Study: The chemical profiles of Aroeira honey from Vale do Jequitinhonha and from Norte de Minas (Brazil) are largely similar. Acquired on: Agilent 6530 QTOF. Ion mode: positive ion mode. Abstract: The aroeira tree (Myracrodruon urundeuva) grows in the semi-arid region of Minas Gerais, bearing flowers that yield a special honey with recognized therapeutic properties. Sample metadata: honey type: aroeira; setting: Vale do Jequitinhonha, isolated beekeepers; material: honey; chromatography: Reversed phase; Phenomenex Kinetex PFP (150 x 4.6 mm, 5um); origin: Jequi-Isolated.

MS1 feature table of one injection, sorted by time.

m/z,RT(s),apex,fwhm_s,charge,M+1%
146.060,418,2.7e3,5,-,-
393.301,418,1.5e3,4,-,-
441.802,418,1.4e3,22,-,-
122.055,419,9.6e2,12,-,-
337.141,419,1.6e3,9,-,-
161.059,419,1.2e3,5,-,-
159.064,420,9.8e2,3,-,-
132.100,420,9.6e2,5,-,-
127.041,421,1.9e3,4,-,-
109.103,421,9.1e2,12,-,-
227.129,422,9.9e2,5,-,-
255.268,422,9.8e2,5,-,-
254.995,422,9.6e2,10,-,-
116.932,422,1.3e3,54,-,-
326.158,422,1.2e3,2,-,-
273.186,422,9.4e2,13,-,-
294.136,422,9.0e2,8,-,-
190.088,423,1.3e3,13,-,-
206.116,423,9.8e2,7,-,-
258.122,423,9.6e2,4,-,-
206.119,424,1.3e3,5,-,-
219.049,424,1.1e3,5,-,-
114.949,424,1.1e3,10,-,-
100.933,424,2.0e3,15,-,-
136.074,424,1.1e3,8,-,-
317.115,424,1.0e3,6,-,-
174.994,424,1.0e3,15,-,-
167.034,426,9.3e2,8,-,-
289.156,427,3.1e3,5,1,28
140.956,427,1.5e3,15,-,-
311.136,427,1.1e3,8,-,-
303.147,427,9.7e2,14,-,-
134.061,427,1.4e3,4,-,-
110.070,427,1.3e3,4,-,-
513.376,427,1.1e3,6,-,-
144.102,427,1.1e3,18,-,-
501.160,428,2.4e3,5,-,-
123.100,428,1.9e3,6,-,-
151.086,428,1.3e3,4,-,-
216.979,428,1.1e3,19,-,-
231.083,428,1.1e3,16,-,-
107.050,428,2.4e3,5,-,-
309.097,429,2.0e3,3,-,-
126.948,429,1.1e3,7,-,-
446.202,429,2.4e3,15,-,-
224.092,429,9.4e2,10,-,-
331.129,430,3.4e3,4,1,34
349.141,430,2.6e3,5,-,-
512.375,430,2.0e3,6,-,-
266.187,430,3.0e3,3,-,-
382.150,430,1.3e3,6,-,-
166.959,430,1.2e3,24,-,-
306.135,431,9.9e2,11,-,-
286.154,431,1.1e3,5,-,-
339.105,432,1.1e3,7,-,-
207.032,432,8.9e2,9,-,-
299.114,432,3.0e3,4,-,-
193.930,432,1.3e3,9,-,-
176.071,433,1.2e3,31,-,-
216.123,433,1.0e3,9,-,-
123.117,433,1.8e3,14,-,-
306.130,433,1.2e3,11,-,-
315.159,433,1.1e3,6,-,-
134.097,434,1.8e3,13,-,-
161.061,434,1.5e3,7,-,-
329.171,434,1.4e3,25,-,-
245.080,434,1.2e3,11,-,-
154.976,434,9.5e2,17,-,-
213.187,434,9.0e2,5,-,-
173.108,434,2.6e3,6,-,-
238.110,435,1.2e3,6,-,-
223.063,435,9.5e2,6,-,-
144.081,435,9.3e2,9,-,-
297.241,435,1.7e3,23,-,-
224.091,435,9.1e2,9,-,-
109.101,436,1.3e3,10,-,-
170.996,436,1.0e3,11,-,-
175.919,436,9.4e2,9,-,-
102.997,436,9.0e2,8,-,-
243.941,436,9.0e2,15,-,-
289.096,436,1.4e3,6,-,-
146.095,436,1.2e3,5,-,-
365.111,436,1.1e3,5,-,-
286.153,436,8.9e2,4,-,-
194.118,437,3.4e3,5,-,-
138.965,437,1.4e3,24,-,-
284.201,437,1.3e3,5,-,-
445.795,437,1.2e3,10,-,-
248.128,438,1.7e3,19,-,-
192.103,438,1.5e3,7,-,-
160.076,438,3.6e3,5,-,-
501.159,438,1.9e3,6,-,-
207.112,438,1.1e3,3,-,-
191.118,439,1.7e3,4,-,-
127.039,439,1.3e3,18,-,-
123.060,439,2.2e3,6,-,-
108.081,439,1.3e3,5,-,-
117.058,440,2.6e3,6,-,-
119.067,440,1.9e3,5,-,-
286.158,440,9.5e2,2,-,-
111.061,440,3.2e3,5,-,-
142.087,440,1.4e3,5,-,-
178.124,440,9.6e2,5,-,-
153.139,441,2.3e3,18,-,-
122.968,441,1.3e3,22,-,-
265.024,441,1.5e3,11,-,-
222.025,441,1.1e3,5,-,-
382.151,441,9.9e2,9,-,-
137.064,441,9.6e2,6,-,-
198.930,441,9.1e2,10,-,-
244.944,442,1.6e3,5,-,-
222.114,442,1.3e3,4,-,-
282.134,442,9.7e2,5,-,-
247.109,443,2.1e3,5,-,-
509.177,443,1.4e3,4,-,-
134.942,443,1.0e3,23,-,-
130.090,443,1.0e3,3,-,-
441.800,443,9.3e2,3,-,-
154.975,443,1.1e3,19,-,-
258.171,444,1.9e3,13,-,-
145.076,444,1.9e3,5,-,-
185.111,444,1.4e3,42,-,-
174.992,444,9.4e2,6,-,-
316.129,444,9.3e2,5,-,-
129.103,444,9.9e2,5,-,-
334.140,445,1.5e3,4,-,-
223.062,445,1.1e3,5,-,-
104.960,445,8.9e2,7,-,-
135.054,446,2.6e3,4,-,-
305.114,446,1.5e3,4,-,-
170.996,446,1.3e3,12,-,-
140.959,446,1.2e3,20,-,-
441.299,446,9.5e2,36,-,-
150.111,446,8.9e2,5,-,-
149.059,446,2.3e3,13,-,-
244.941,446,1.2e3,6,-,-
154.050,447,2.5e3,4,-,-
113.964,447,2.3e3,32,-,-
141.958,447,1.3e3,13,-,-
273.181,447,9.2e2,17,-,-
395.185,447,1.5e3,4,-,-
111.043,447,1.2e3,6,-,-
222.112,447,1.1e3,5,-,-
133.067,447,1.1e3,10,-,-
127.041,447,1.0e3,5,-,-
282.132,447,1.0e3,5,-,-
141.001,447,9.4e2,10,-,-
365.107,448,1.5e3,9,-,-
253.109,448,1.3e3,4,-,-
201.123,448,1.1e3,14,-,-
159.067,448,1.1e3,4,-,-
130.086,448,9.6e2,13,-,-
133.928,448,2.1e3,67,-,-
234.152,448,1.0e3,5,-,-
158.060,449,3.6e3,7,-,-
217.108,449,1.6e3,9,-,-
152.981,449,1.3e3,13,-,-
127.075,449,1.0e3,5,-,-
179.071,449,2.0e3,5,-,-
147.045,449,9.7e2,4,-,-
322.130,450,1.7e3,5,-,-
110.071,450,1.5e3,53,-,-
382.147,450,1.2e3,14,-,-
124.963,450,9.2e2,7,-,-
162.111,450,9.1e2,7,-,-
190.087,450,2.5e3,36,-,-
264.124,450,1.5e3,6,-,-
126.968,450,1.4e3,9,-,-
166.960,450,1.2e3,12,-,-
151.074,451,9.2e2,4,-,-
146.060,451,2.3e3,5,-,-
134.097,451,1.3e3,5,-,-
353.302,451,9.7e2,12,-,-
380.135,451,9.6e2,4,-,-
189.079,452,1.1e3,5,-,-
289.118,452,1.1e3,2,-,-
313.128,452,2.9e3,8,-,-
322.202,452,2.3e3,7,1,29
189.076,452,1.2e3,7,-,-
122.056,452,1.0e3,12,-,-
373.184,453,3.5e3,4,1,25
310.094,453,2.3e3,13,-,-
238.143,453,1.2e3,5,-,-
124.040,453,9.9e2,29,-,-
225.108,453,9.0e2,6,-,-
279.161,453,1.4e3,15,-,-
223.063,453,9.6e2,5,-,-
144.102,453,9.3e2,14,-,-
317.116,453,9.2e2,8,-,-
110.976,454,2.6e3,21,-,-
165.055,454,1.4e3,4,-,-
501.159,454,1.4e3,4,-,-
216.119,454,9.5e2,4,-,-
158.154,454,9.0e2,13,-,-
393.298,454,1.4e3,31,-,-
351.080,454,1.1e3,23,-,-
167.034,454,9.9e2,17,-,-
309.098,455,3.2e3,5,-,-
281.101,455,9.6e2,4,-,-
391.206,455,9.5e2,11,-,-
391.285,455,1.7e3,29,-,-
502.192,455,1.3e3,4,-,-
109.067,456,2.0e3,4,-,-
217.104,456,1.2e3,4,-,-
302.197,456,9.7e2,10,-,-
207.035,456,9.0e2,6,-,-
121.029,456,2.4e3,45,-,-
164.069,456,1.4e3,4,-,-
149.062,457,1.7e3,4,-,-
334.104,457,9.1e2,8,-,-
329.173,457,1.5e3,26,-,-
227.126,457,1.5e3,5,-,-
129.102,457,1.4e3,8,-,-
315.159,457,1.3e3,9,-,-
202.085,458,1.4e3,2,-,-
140.956,458,1.3e3,10,-,-
123.097,458,9.6e2,3,-,-
265.022,458,1.1e3,5,-,-
223.066,458,9.2e2,7,-,-
291.134,459,1.8e3,5,-,-
114.068,459,9.3e2,6,-,-
149.056,459,2.0e3,4,-,-
298.097,459,1.0e3,3,-,-
133.064,460,1.2e3,9,-,-
216.123,460,1.1e3,7,-,-
111.012,460,9.6e2,3,-,-
138.964,460,1.4e3,12,-,-
310.131,460,1.2e3,3,-,-
441.802,460,1.2e3,43,-,-
196.098,461,1.9e3,9,-,-
193.097,461,1.0e3,12,-,-
442.802,461,9.7e2,7,1,46
334.130,461,1.7e3,4,-,-
161.061,461,1.6e3,18,-,-
247.144,461,1.3e3,2,-,-
152.982,461,1.0e3,5,-,-
121.101,461,1.0e3,10,-,-
281.138,461,9.7e2,6,-,-
227.123,461,9.2e2,4,-,-
402.117,462,1.4e3,9,-,-
297.244,462,1.3e3,5,-,-
207.032,462,1.0e3,10,-,-
151.029,462,9.8e2,14,-,-
122.966,462,1.2e3,5,-,-
161.098,462,9.0e2,3,-,-
312.144,463,2.8e3,6,-,-
264.124,463,2.4e3,3,-,-
141.959,463,1.3e3,9,-,-
234.146,463,1.3e3,2,-,-
111.046,463,9.8e2,7,-,-
150.090,463,9.1e2,4,-,-
150.112,463,9.1e2,10,-,-
367.100,463,2.7e3,11,1,24
445.797,463,1.1e3,23,-,-
201.123,463,1.0e3,10,-,-
132.045,463,9.7e2,6,-,-
389.177,463,9.5e2,8,-,-
167.032,463,8.9e2,3,-,-
153.139,464,2.9e3,28,1,20
175.086,464,1.1e3,13,-,-
122.055,464,9.8e2,16,-,-
124.963,464,9.6e2,11,-,-
262.133,464,2.9e3,6,-,-
287.065,464,1.4e3,5,-,-
150.092,465,1.1e3,8,-,-
162.091,465,1.1e3,10,-,-
216.979,465,1.0e3,7,-,-
311.140,465,9.4e2,12,-,-
114.065,465,8.9e2,19,-,-
529.152,465,3.3e3,5,1,28
323.133,465,9.5e2,6,-,-
223.108,465,9.0e2,5,-,-
262.136,466,2.5e3,11,-,-
135.044,466,1.3e3,12,-,-
152.904,466,1.3e3,8,-,-
265.024,466,1.2e3,48,-,-
219.078,466,1.0e3,3,-,-
114.950,466,9.1e2,6,-,-
152.981,467,1.3e3,29,-,-
170.996,467,1.0e3,23,-,-
308.173,467,9.3e2,8,-,-
257.133,467,9.1e2,2,-,-
244.943,467,2.1e3,20,-,-
290.157,467,1.9e3,6,-,-
146.060,467,1.8e3,8,-,-
309.099,467,1.6e3,7,-,-
255.267,467,1.0e3,17,-,-
223.101,468,1.0e3,3,-,-
126.968,468,9.6e2,4,-,-
279.120,468,9.2e2,4,-,-
285.089,468,9.0e2,7,-,-
353.305,468,8.9e2,6,-,-
113.060,468,1.1e3,10,-,-
290.161,469,2.0e3,3,-,-
273.184,469,9.7e2,11,-,-
277.098,469,9.1e2,10,-,-
116.932,469,1.5e3,16,-,-
201.104,469,1.2e3,8,-,-
126.948,469,1.2e3,5,-,-
264.124,470,2.8e3,4,-,-
100.934,470,1.3e3,3,-,-
319.130,470,2.4e3,20,-,-
134.943,470,9.8e2,17,-,-
309.126,470,9.4e2,5,-,-
158.060,471,2.0e3,10,-,-
147.091,471,1.2e3,21,-,-
253.110,471,2.0e3,4,-,-
279.158,471,1.8e3,20,-,-
289.095,471,1.2e3,5,-,-
127.039,471,1.2e3,17,-,-
243.942,471,9.9e2,25,-,-
157.076,472,3.4e3,5,-,-
275.111,472,2.0e3,15,-,-
131.068,472,9.0e2,6,-,-
382.149,472,1.2e3,10,-,-
303.147,472,1.1e3,15,-,-
363.116,472,1.1e3,10,-,-
149.061,473,1.7e3,6,-,-
342.151,473,1.1e3,5,-,-
154.977,473,1.0e3,4,-,-
105.035,474,1.4e3,7,-,-
123.118,474,1.0e3,9,-,-
309.096,474,9.0e2,9,-,-
111.044,474,9.0e2,7,-,-
166.959,475,1.1e3,41,-,-
353.300,475,9.4e2,10,-,-
329.168,476,1.2e3,4,-,-
194.118,476,1.1e3,15,-,-
223.100,476,1.0e3,5,-,-
327.135,477,3.4e3,3,-,-
176.072,477,2.2e3,4,-,-
479.170,477,1.5e3,3,-,-
162.112,477,9.9e2,7,-,-
343.140,477,9.6e2,3,-,-
231.119,477,2.4e3,8,-,-
349.139,477,2.3e3,8,-,-
365.106,477,1.8e3,13,-,-
105.040,477,1.5e3,5,-,-
328.140,477,1.3e3,7,-,-
240.062,478,3.6e3,5,1,24
107.050,478,3.5e3,4,-,-
108.057,478,2.9e3,5,-,-
236.128,478,2.7e3,5,-,-
149.058,478,2.3e3,4,-,-
371.169,478,2.2e3,3,-,-
387.162,478,1.9e3,4,-,-
117.057,478,1.6e3,5,-,-
391.206,478,1.1e3,12,-,-
368.154,478,9.8e2,3,-,-
332.020,478,9.5e2,2,-,-
147.046,478,9.0e2,5,-,-
234.045,478,2.6e3,4,-,-
218.080,478,2.2e3,4,-,-
310.131,478,1.7e3,14,-,-
117.060,478,1.2e3,4,-,-
329.173,478,1.1e3,3,-,-
134.096,478,1.1e3,5,-,-
382.146,478,8.8e2,6,-,-
120.056,479,2.3e3,4,-,-
119.049,479,2.1e3,4,-,-
360.107,479,1.6e3,4,-,-
144.081,479,1.5e3,6,-,-
313.122,479,9.6e2,7,-,-
144.105,479,8.9e2,6,-,-
323.160,479,2.3e3,4,-,-
310.128,479,1.8e3,7,-,-
314.159,479,1.3e3,6,-,-
292.002,479,1.0e3,4,-,-
314.162,480,1.5e3,11,-,-
137.965,480,1.2e3,18,-,-
141.003,480,9.8e2,10,-,-
123.102,480,1.3e3,6,-,-
485.128,480,1.3e3,4,-,-
254.095,481,1.9e3,4,-,-
351.083,481,1.4e3,4,-,-
229.097,481,1.3e3,7,-,-
231.121,481,2.5e3,16,-,-
120.908,481,9.0e2,36,-,-
393.298,482,1.7e3,22,-,-
152.904,482,1.4e3,13,-,-
140.957,482,1.2e3,4,-,-
162.113,482,1.0e3,6,-,-
279.160,482,1.6e3,11,-,-
228.102,482,1.2e3,4,-,-
287.114,483,1.1e3,3,-,-
111.046,483,9.6e2,2,-,-
124.038,483,9.5e2,19,-,-
158.997,483,9.1e2,14,-,-
309.097,483,3.0e3,9,-,-
351.080,483,1.7e3,22,-,-
289.091,483,1.3e3,8,-,-
126.970,483,1.1e3,13,-,-
265.027,483,1.1e3,8,-,-
349.100,483,9.1e2,6,-,-
315.159,484,1.9e3,23,-,-
132.101,484,9.2e2,6,-,-
363.116,484,9.2e2,7,-,-
109.028,484,9.1e2,24,-,-
107.073,484,2.4e3,72,-,-
244.942,484,1.6e3,13,-,-
